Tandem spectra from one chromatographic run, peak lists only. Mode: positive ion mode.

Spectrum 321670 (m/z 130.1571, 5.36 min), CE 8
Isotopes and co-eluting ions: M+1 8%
DOMINANT (over 50%): [130.1565]
MINOR (4 to 15%): [112.9645]
TRACE (up to 4%): [103.0527,111.9670,113.0465]

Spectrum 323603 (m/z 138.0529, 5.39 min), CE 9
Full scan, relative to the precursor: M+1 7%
DOMINANT (over 50%): [138.0527]
MINOR (4 to 15%): [136.0381]
TRACE (up to 4%): [107.0831,108.0426,110.0544,111.0767,120.0881,121.0987,122.0680]

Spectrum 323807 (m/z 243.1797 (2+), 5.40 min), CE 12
DOMINANT (over 50%): [102.0899]
MAJOR (15 to 50%): [123.1148,243.1792,302.1926]
MINOR (4 to 15%): [103.0935,424.2986]
TRACE (up to 4%): [128.1056,303.1969]

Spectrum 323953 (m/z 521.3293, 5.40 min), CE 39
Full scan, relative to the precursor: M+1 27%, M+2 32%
DOMINANT (over 50%): [102.0899]
MINOR (4 to 15%): [103.0942,123.1147,128.1035,184.1668,302.1926,485.3509]
TRACE (up to 4%): [486.3545]

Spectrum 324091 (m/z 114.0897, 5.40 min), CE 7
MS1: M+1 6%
DOMINANT (over 50%): [114.0895]
MINOR (4 to 15%): [113.0930]
TRACE (up to 4%): [113.1037,113.9618,114.1254]

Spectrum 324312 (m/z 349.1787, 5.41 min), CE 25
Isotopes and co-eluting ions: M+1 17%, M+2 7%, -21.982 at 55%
DOMINANT (over 50%): [349.1783]
TRACE (up to 4%): [112.9898,121.1002,123.0785,124.1085,136.1182,142.0070,147.1111,157.0944,160.1271,163.0710,176.1027,178.0184,203.0985,209.0726,219.1693,237.0748,239.1756]

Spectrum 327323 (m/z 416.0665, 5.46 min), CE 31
DOMINANT (over 50%): [168.0630,185.0490]
MAJOR (15 to 50%): [202.1039,216.1193]
MINOR (4 to 15%): [102.0896,103.0355,110.0592,115.0379,123.0265,123.1142,124.0370,125.0457,126.0519,138.0537,145.0447,159.0616,186.0752,232.0249]

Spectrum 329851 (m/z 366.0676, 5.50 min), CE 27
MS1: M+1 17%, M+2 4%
DOMINANT (over 50%): [366.0672]
MAJOR (15 to 50%): [122.0578,152.0678]
MINOR (4 to 15%): [318.0645,336.0188,351.0427]
TRACE (up to 4%): [110.0559,185.0501,216.0132,229.0243,254.0340,293.0702,305.0462,307.0860,333.0327,335.0503,336.0533,346.0585]

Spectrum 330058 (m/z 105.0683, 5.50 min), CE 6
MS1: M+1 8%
DOMINANT (over 50%): [105.0679]
MINOR (4 to 15%): [103.0527]

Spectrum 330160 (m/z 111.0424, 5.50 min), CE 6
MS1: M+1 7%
DOMINANT (over 50%): [111.0423]
MINOR (4 to 15%): [111.0787]
TRACE (up to 4%): [110.0952]

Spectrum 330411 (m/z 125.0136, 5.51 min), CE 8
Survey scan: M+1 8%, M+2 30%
DOMINANT (over 50%): [125.0135]
TRACE (up to 4%): [100.9950,109.0635]

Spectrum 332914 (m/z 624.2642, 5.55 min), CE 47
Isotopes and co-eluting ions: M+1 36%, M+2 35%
DOMINANT (over 50%): [125.0130,179.0592,207.0542,238.0954]
MAJOR (15 to 50%): [220.0851]
MINOR (4 to 15%): [138.0509,152.0223,163.0264,165.0072,185.1174,189.0417,192.0527]
TRACE (up to 4%): [126.0167,129.0688,151.0272,154.0745,220.2462,450.0459]

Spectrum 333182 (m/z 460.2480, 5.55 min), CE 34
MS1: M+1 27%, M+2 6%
DOMINANT (over 50%): [102.0899]
MAJOR (15 to 50%): [123.1148,216.1206]
MINOR (4 to 15%): [101.0207,103.0921,105.0683,128.1036,145.0448,159.0619,189.0751,217.1209,246.1273]
TRACE (up to 4%): [103.0382,124.1161,160.1090,176.0894,181.1004,260.1487]

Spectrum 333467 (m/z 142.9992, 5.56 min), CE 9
DOMINANT (over 50%): [128.0595]
MAJOR (15 to 50%): [100.0071,102.0501,103.0518,105.0708,115.0537,127.0497,129.0649,143.0023]
MINOR (4 to 15%): [120.0451]

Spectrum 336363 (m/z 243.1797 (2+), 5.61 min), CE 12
DOMINANT (over 50%): [102.0899]
MAJOR (15 to 50%): [123.1143,243.1811,302.1916]
MINOR (4 to 15%): [303.1904,424.3013,425.2982]
TRACE (up to 4%): [103.0920,127.0226,128.1050,166.0289,184.1688,302.1424]

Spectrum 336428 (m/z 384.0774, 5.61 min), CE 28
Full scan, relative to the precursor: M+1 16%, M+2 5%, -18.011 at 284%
DOMINANT (over 50%): [138.0526]
MAJOR (15 to 50%): [200.0349]
MINOR (4 to 15%): [107.0723,114.0891,136.0377,139.0552,201.0390,209.1611,322.2443,340.2552]
TRACE (up to 4%): [152.0693,153.0756,168.0628]

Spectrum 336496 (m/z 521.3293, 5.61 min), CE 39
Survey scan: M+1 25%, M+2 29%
DOMINANT (over 50%): [102.0900]
MINOR (4 to 15%): [123.1138,128.1056,184.1641,302.1909,485.3525,486.3569]

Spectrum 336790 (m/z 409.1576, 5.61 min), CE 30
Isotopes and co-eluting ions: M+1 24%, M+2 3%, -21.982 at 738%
DOMINANT (over 50%): [409.1546]
MINOR (4 to 15%): [102.0619,102.0901,121.0638,224.0778,235.1265,249.0347,277.1394,307.1846,333.2352,362.2180,389.1897,407.2159]
TRACE (up to 4%): [106.0727,150.0649,151.1433,247.1630,289.0928]

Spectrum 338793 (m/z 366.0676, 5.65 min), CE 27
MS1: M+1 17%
DOMINANT (over 50%): [366.0670]
MAJOR (15 to 50%): [122.0573,152.0683]
MINOR (4 to 15%): [293.0691,335.0482,336.0173]
TRACE (up to 4%): [140.0673,153.0700,216.0122,229.0204,290.0751,294.0750,304.0490,307.0838,318.0694,333.0322,334.0424,334.0923]

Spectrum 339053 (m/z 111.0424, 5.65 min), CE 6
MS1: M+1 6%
DOMINANT (over 50%): [111.0418]
MINOR (4 to 15%): [111.0774]
TRACE (up to 4%): [110.0587,110.0988]

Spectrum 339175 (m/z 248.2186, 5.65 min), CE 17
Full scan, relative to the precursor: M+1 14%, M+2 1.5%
DOMINANT (over 50%): [106.0846]
MINOR (4 to 15%): [107.0876]
TRACE (up to 4%): [102.0901]

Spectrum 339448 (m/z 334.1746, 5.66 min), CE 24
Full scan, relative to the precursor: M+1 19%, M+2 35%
DOMINANT (over 50%): [120.0555]
MAJOR (15 to 50%): [123.1146]
MINOR (4 to 15%): [115.0361,121.0600,122.0523,136.0495,146.0699,230.0423,303.0754]
TRACE (up to 4%): [274.0758]

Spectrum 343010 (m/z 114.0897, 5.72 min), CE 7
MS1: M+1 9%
DOMINANT (over 50%): [114.0891]
MINOR (4 to 15%): [113.0410]
TRACE (up to 4%): [113.0570,113.1032,113.1379,113.9618]

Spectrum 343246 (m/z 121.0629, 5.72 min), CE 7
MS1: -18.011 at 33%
DOMINANT (over 50%): [121.0627]
MINOR (4 to 15%): [106.0711,107.0709]
TRACE (up to 4%): [107.0470]

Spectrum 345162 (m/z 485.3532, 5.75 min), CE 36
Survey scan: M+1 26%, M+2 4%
DOMINANT (over 50%): [102.0902]
MINOR (4 to 15%): [123.1147,128.1056,162.0722,184.1660,302.1914]
TRACE (up to 4%): [103.0928,145.0448,185.1689,202.1028,485.3519]

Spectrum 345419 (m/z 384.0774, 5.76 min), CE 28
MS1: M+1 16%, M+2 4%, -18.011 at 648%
DOMINANT (over 50%): [138.0525]
MAJOR (15 to 50%): [200.0340]
MINOR (4 to 15%): [107.0716,139.0559,152.0665,209.1611,322.2433,340.2533]
TRACE (up to 4%): [113.1048,136.0367,153.0761,166.9993,182.0218,226.1884,227.1743]

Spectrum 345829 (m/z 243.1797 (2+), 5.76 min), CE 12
DOMINANT (over 50%): [102.0895,243.1790]
MAJOR (15 to 50%): [123.1141,193.1378,302.1915]
MINOR (4 to 15%): [103.0934,127.0221,128.1039,145.0483,164.6062,184.1666,193.6388,202.1049,303.1941,324.2174,345.2317,346.2379]
TRACE (up to 4%): [145.0993]

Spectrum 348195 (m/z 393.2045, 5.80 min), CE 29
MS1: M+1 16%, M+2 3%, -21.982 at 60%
DOMINANT (over 50%): [393.2042]
MINOR (4 to 15%): [177.0867,178.0858]
TRACE (up to 4%): [123.1133,139.0470,139.0720,183.0656,185.0500,207.0932,208.9617,219.1105,223.1295,283.1433,287.1417,305.0947,335.1799,391.1572,391.1932]

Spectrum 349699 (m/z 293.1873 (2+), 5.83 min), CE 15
DOMINANT (over 50%): [102.0899,193.1350,202.1045]
MAJOR (15 to 50%): [123.1146,145.0468,160.1296,170.0937,184.1090,212.1036,291.2314,302.1896,402.2056]
MINOR (4 to 15%): [101.0210,114.0693,124.1172,153.0343,213.0616,295.1819]

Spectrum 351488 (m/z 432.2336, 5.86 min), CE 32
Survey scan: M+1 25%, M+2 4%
DOMINANT (over 50%): [105.0681]
MAJOR (15 to 50%): [121.0626]
MINOR (4 to 15%): [106.0701,122.0649]
TRACE (up to 4%): [115.0369,117.0534,129.0519,187.1120]

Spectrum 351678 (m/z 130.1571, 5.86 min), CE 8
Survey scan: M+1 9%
DOMINANT (over 50%): [130.1567]
TRACE (up to 4%): [130.0609]

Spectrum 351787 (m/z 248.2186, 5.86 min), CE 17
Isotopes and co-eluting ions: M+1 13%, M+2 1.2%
DOMINANT (over 50%): [106.0845]
TRACE (up to 4%): [107.0868,144.0616,146.0572,248.2162]

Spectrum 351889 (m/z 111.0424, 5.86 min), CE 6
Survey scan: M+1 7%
DOMINANT (over 50%): [111.0419]
MINOR (4 to 15%): [111.0799]
TRACE (up to 4%): [110.1024]

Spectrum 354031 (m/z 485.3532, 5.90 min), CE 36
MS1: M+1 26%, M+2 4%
DOMINANT (over 50%): [102.0898]
MAJOR (15 to 50%): [184.1662]
MINOR (4 to 15%): [123.1158,124.1165,128.1036,185.1678,202.1060]
TRACE (up to 4%): [110.0919,145.0470,162.0716,246.1302,302.1920,345.2325,485.3544]

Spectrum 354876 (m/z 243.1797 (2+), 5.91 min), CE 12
DOMINANT (over 50%): [102.0896,243.1793]
MAJOR (15 to 50%): [123.1144,193.1348,202.1034]
MINOR (4 to 15%): [106.0368,124.1167,127.0199,145.0465,164.6052,193.6388,245.2250,302.1920,303.1998,324.2065,345.2353]
TRACE (up to 4%): [137.1286,285.1856]

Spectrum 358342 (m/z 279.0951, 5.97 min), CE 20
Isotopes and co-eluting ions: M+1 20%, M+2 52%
DOMINANT (over 50%): [119.0474,201.0434]
MAJOR (15 to 50%): [109.0991,121.0596,123.1132,125.0943,145.0977,203.1384,222.9957,234.1816,249.1227,251.0167,260.1970,263.2134]
MINOR (4 to 15%): [116.0608,121.0968,151.0768,180.0206]

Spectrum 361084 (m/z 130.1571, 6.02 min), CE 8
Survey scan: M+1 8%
DOMINANT (over 50%): [130.1570]
TRACE (up to 4%): [129.0686]

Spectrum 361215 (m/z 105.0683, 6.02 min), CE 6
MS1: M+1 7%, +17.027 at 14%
DOMINANT (over 50%): [105.0680]
MINOR (4 to 15%): [103.0531]

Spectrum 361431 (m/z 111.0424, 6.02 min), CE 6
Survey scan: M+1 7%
DOMINANT (over 50%): [111.0423]
MINOR (4 to 15%): [110.0587,110.1023]
TRACE (up to 4%): [111.0772]

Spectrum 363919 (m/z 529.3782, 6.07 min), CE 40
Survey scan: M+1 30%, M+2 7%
DOMINANT (over 50%): [102.0897]
MAJOR (15 to 50%): [123.1142,146.1153]
MINOR (4 to 15%): [128.1060,145.0451,184.1674,206.0977,346.2151,529.3752]
TRACE (up to 4%): [103.0921,144.0991,146.0501,164.9173,302.1894]

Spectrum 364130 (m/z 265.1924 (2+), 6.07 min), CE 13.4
DOMINANT (over 50%): [102.0894]
MAJOR (15 to 50%): [123.1149,146.1155,265.1922,346.2169]
MINOR (4 to 15%): [106.0840,121.0636,128.1053,145.0470,164.6078,184.1680,302.1888,468.3252]
TRACE (up to 4%): [119.0464,124.1177,223.1288,247.1982,267.1890]

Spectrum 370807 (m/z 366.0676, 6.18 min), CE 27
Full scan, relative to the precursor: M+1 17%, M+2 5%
DOMINANT (over 50%): [366.0679]
MAJOR (15 to 50%): [122.0578,152.0684]
MINOR (4 to 15%): [293.0679,336.0196]
TRACE (up to 4%): [136.0369,138.0502,182.0251,216.0137,217.0182,304.0495,307.0823,318.0621,333.0327,333.0853,334.0374,335.0482,351.0414]

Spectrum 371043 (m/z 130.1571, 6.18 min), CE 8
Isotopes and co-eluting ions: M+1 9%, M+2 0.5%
DOMINANT (over 50%): [130.1564]
TRACE (up to 4%): [105.0708,119.0461]

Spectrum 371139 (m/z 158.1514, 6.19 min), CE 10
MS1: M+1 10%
DOMINANT (over 50%): [158.1514]
MAJOR (15 to 50%): [102.0901]
TRACE (up to 4%): [103.0502,103.0938,114.9828,127.0509,129.0676,132.0773,142.0740]

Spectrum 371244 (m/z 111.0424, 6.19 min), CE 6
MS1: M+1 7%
DOMINANT (over 50%): [111.0424]
MINOR (4 to 15%): [111.0794]
TRACE (up to 4%): [110.0588,110.1026]

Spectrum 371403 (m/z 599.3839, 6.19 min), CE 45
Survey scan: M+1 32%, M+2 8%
DOMINANT (over 50%): [102.0900]
MAJOR (15 to 50%): [123.1148]
MINOR (4 to 15%): [128.1047,159.0630,202.1046,216.1201,324.2103]
TRACE (up to 4%): [145.0459,166.1538,198.1461,298.1957,385.2664,416.2216]

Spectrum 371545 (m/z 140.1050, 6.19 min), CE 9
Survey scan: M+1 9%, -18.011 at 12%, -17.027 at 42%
DOMINANT (over 50%): [140.1048]
MAJOR (15 to 50%): [108.0784]
MINOR (4 to 15%): [107.0833,109.0823]
TRACE (up to 4%): [111.0457,122.0972,123.1017]

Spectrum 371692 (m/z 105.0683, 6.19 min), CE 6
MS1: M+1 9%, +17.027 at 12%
DOMINANT (over 50%): [105.0679]
TRACE (up to 4%): [103.0532]

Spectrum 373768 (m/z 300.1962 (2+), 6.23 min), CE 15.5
DOMINANT (over 50%): [102.0901,123.1143,216.1198]
MAJOR (15 to 50%): [159.0624,193.1351,202.1062,300.1967,302.1924]
MINOR (4 to 15%): [115.0385,124.1171,128.1051,145.0523,193.6376,242.1367,302.2295,324.2129,416.2227,418.2258]

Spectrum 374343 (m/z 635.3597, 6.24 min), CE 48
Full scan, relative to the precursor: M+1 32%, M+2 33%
DOMINANT (over 50%): [102.0897]
MAJOR (15 to 50%): [123.1158,216.1200]
MINOR (4 to 15%): [115.0358,128.1055,145.0465,202.1041,298.1948]
TRACE (up to 4%): [102.0233,133.0963,159.0619,184.1671,185.0488,242.1344,302.1914,385.2581,537.2030,599.3774]

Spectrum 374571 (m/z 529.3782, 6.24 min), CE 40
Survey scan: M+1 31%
DOMINANT (over 50%): [102.0897]
MAJOR (15 to 50%): [123.1138,146.1154]
MINOR (4 to 15%): [100.0459,113.1054,114.0816,128.1051,144.0990,145.0992,164.9188,184.1656,194.0846,202.1066,246.1290,346.2133,529.3767]
TRACE (up to 4%): [171.1149,298.3735]

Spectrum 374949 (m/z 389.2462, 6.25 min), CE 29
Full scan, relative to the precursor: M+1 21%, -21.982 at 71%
DOMINANT (over 50%): [105.0678,109.0635,389.2456]
MAJOR (15 to 50%): [106.0711,331.2219]
MINOR (4 to 15%): [123.0784,147.1134,163.1089,175.1465,177.1237,229.1534,253.1913,271.2018,313.2119,332.2243]
TRACE (up to 4%): [107.0841,149.0943,175.0128]

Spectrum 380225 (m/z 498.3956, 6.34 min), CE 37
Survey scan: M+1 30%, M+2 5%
DOMINANT (over 50%): [114.0899,209.1619,435.3261,453.3366]
MAJOR (15 to 50%): [113.1054,228.1564,322.2455,436.3284]
MINOR (4 to 15%): [102.0901,142.1191,184.0706,226.1880,227.1749,265.1906,323.2477,339.2664,340.2552,454.3349]

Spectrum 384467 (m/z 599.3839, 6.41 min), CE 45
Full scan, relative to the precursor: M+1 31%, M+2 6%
DOMINANT (over 50%): [102.0897,216.1196]
MAJOR (15 to 50%): [123.1151,128.1045,159.0623,184.1665]
MINOR (4 to 15%): [101.0199,115.0350,144.0647,162.0741,202.1048,227.1339,285.1756,298.1995]
TRACE (up to 4%): [169.0936,202.1630,209.1269,324.2123]

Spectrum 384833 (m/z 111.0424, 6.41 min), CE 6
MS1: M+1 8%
DOMINANT (over 50%): [111.0427]
MINOR (4 to 15%): [111.0778]
TRACE (up to 4%): [110.0043,110.0589,111.1024]

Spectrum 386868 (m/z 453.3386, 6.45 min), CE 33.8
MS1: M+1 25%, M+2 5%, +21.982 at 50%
DOMINANT (over 50%): [114.0890,209.1618]
MAJOR (15 to 50%): [113.1051,226.1893,322.2459]
MINOR (4 to 15%): [168.1542,208.1774,210.1626,211.1524,227.1898,228.1535,229.1573,243.1662,323.2473,339.2690,435.3257,436.3337,453.3368]

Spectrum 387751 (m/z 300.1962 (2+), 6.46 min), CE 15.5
DOMINANT (over 50%): [102.0901,123.1143,216.1203]
MAJOR (15 to 50%): [159.0623,193.1351,202.1030,245.1464,250.1525,300.1937,302.1914,416.2217]
MINOR (4 to 15%): [100.0770,115.0374,129.0653,139.1090,140.1390,263.0513,298.2293]

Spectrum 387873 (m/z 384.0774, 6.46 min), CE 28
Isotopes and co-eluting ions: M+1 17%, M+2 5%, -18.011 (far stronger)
DOMINANT (over 50%): [138.0528]
MAJOR (15 to 50%): [102.0897,200.0361]
MINOR (4 to 15%): [103.0922,107.0708,119.0465,123.1146,139.0558,153.0751,165.0080,202.1026]
TRACE (up to 4%): [122.0584,136.0359,139.0060,152.0680,182.0240]

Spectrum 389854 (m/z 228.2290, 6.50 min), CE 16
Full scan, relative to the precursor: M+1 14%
DOMINANT (over 50%): [228.2292]
MINOR (4 to 15%): [111.1148,125.1301]
TRACE (up to 4%): [102.0873,105.0319,123.0401,126.9842,130.0691,146.1123,153.1230,157.0962,174.1449,184.0329,186.9547,209.0606,210.1622,212.0592,212.2397]

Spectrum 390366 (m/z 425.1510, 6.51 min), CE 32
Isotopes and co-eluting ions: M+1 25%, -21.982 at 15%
DOMINANT (over 50%): [119.0471,123.1133,135.0774,136.0490,199.1423,324.2113,423.2289]
MAJOR (15 to 50%): [102.0573,113.0583,152.0668,162.0877,177.0760,190.0259,202.1029,255.1310,319.0620,324.1125,333.0827]

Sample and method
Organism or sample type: Homo sapiens
Instrument: Agilent 6550 QTOF
Sample: material: follicular fluid; method: RPLC positive mode; sample source: Follicular fluid; fertility status: Control
Title: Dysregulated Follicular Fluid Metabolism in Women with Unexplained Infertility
